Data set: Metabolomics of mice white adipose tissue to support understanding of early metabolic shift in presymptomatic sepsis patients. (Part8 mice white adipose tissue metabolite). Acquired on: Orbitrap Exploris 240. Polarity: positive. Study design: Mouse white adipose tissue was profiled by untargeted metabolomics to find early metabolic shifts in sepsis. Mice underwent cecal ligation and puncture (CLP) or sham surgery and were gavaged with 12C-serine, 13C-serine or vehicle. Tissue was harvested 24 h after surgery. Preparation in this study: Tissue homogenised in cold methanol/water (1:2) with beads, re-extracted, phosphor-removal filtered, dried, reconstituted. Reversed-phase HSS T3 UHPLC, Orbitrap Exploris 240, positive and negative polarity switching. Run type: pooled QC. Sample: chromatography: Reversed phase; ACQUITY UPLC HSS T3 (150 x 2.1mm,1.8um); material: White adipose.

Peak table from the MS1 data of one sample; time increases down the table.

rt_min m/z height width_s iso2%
6.21 547.896 2.0e5 3 -
6.21 373.245 2.0e5 3 -
6.21 479.660 1.9e5 3 -
6.21 477.908 1.8e5 3 -
6.21 764.049 1.8e5 4 -
6.21 636.708 1.7e5 3 -
6.21 958.312 1.7e5 3 -
6.21 767.452 1.6e5 3 -
6.21 168.099 1.6e5 2 -
6.21 479.911 1.6e5 3 -
6.21 763.847 1.4e5 3 -
6.21 958.563 1.4e5 5 -
6.21 954.808 1.1e5 3 -
6.21 332.182 1.0e5 6 -
6.21 128.071 7.7e4 66 -
6.22 394.197 4.1e5 3 -
6.22 407.265 3.5e5 3 -
6.22 472.240 2.9e5 3 -
6.22 593.345 2.8e5 3 -
6.22 374.238 2.6e5 4 -
6.22 548.468 2.2e5 3 -
6.22 766.651 2.0e5 3 -
6.22 641.714 2.0e5 5 -
6.22 607.676 1.5e5 3 -
6.22 305.157 1.5e5 3 -
6.22 462.890 1.5e5 3 -
6.22 479.785 1.4e5 4 -
6.22 173.081 1.4e5 3 -
6.22 109.101 1.3e5 3 -
6.22 769.655 8.1e4 3 -
6.23 535.064 7.6e5 3 -
6.23 534.813 7.5e5 3 -
6.23 712.748 5.3e5 3 -
6.23 549.986 3.0e5 3 -
6.23 647.397 2.6e5 2 -
6.23 432.280 1.8e5 2 -
6.23 357.212 1.7e5 7 -
6.23 428.253 1.6e5 3 -
6.23 550.184 1.6e5 4 -
6.23 73.065 1.4e5 4 -
6.23 481.412 1.3e5 3 -
6.23 550.041 1.2e5 4 -
6.23 641.546 1.2e5 3 -
6.23 506.279 1.2e5 3 -
6.23 866.896 1.0e5 3 -
6.23 867.100 9.4e4 3 -
6.23 576.370 8.6e4 6 -
6.24 451.267 1.4e5 3 -
6.24 580.732 1.3e5 3 -
6.24 866.698 1.1e5 2 -
6.24 652.871 1.0e5 3 -
6.24 304.187 1.0e5 5 -
6.24 722.415 1.0e5 3 -
6.24 578.129 8.9e4 4 -
6.24 147.076 7.4e4 3 -
6.25 261.127 8.3e5 2 -
6.25 277.118 4.5e5 3 -
6.25 295.129 4.1e5 3 -
6.25 500.356 4.1e5 3 -
6.25 250.681 2.6e5 3 -
6.25 725.662 1.2e5 3 -
6.25 577.929 1.2e5 3 -
6.25 876.899 1.1e5 3 -
6.25 580.932 9.9e4 3 -
6.26 372.187 3.3e5 3 -
6.26 187.144 1.6e5 3 -
6.26 515.794 1.6e5 3 -
6.26 170.118 1.0e5 4 -
6.27 133.076 5.1e5 3 -
6.27 209.138 5.1e5 3 -
6.27 508.272 4.1e5 3 -
6.27 157.086 1.1e5 6 -
6.27 419.244 1.1e5 3 -
6.27 761.905 9.0e4 3 -
6.27 605.328 7.8e4 3 -
6.28 359.229 3.6e5 3 -
6.28 281.113 3.3e5 3 -
6.28 577.770 2.6e5 3 -
6.28 263.141 2.5e5 5 -
6.28 320.164 1.1e5 4 -
6.28 560.665 1.0e5 3 -
6.28 536.810 9.3e4 3 -
6.30 122.096 3.9e5 3 -
6.30 709.357 1.4e5 3 -
6.30 527.355 1.3e5 3 -
6.30 403.219 8.8e4 4 -
6.30 571.306 7.5e4 5 -
6.30 191.017 7.4e4 3 -
6.31 358.207 8.2e5 3 -
6.31 294.861 4.3e5 3 -
6.31 227.175 3.4e5 5 -
6.31 330.212 2.0e5 3 -
6.31 341.181 1.6e5 3 -
6.31 183.050 1.1e5 6 -
6.31 267.083 1.1e5 3 -
6.31 197.066 1.1e5 7 -
6.31 215.093 1.0e5 141 -
6.31 540.029 9.5e4 7 -
6.32 513.249 6.2e5 3 -
6.32 253.152 5.0e5 3 -
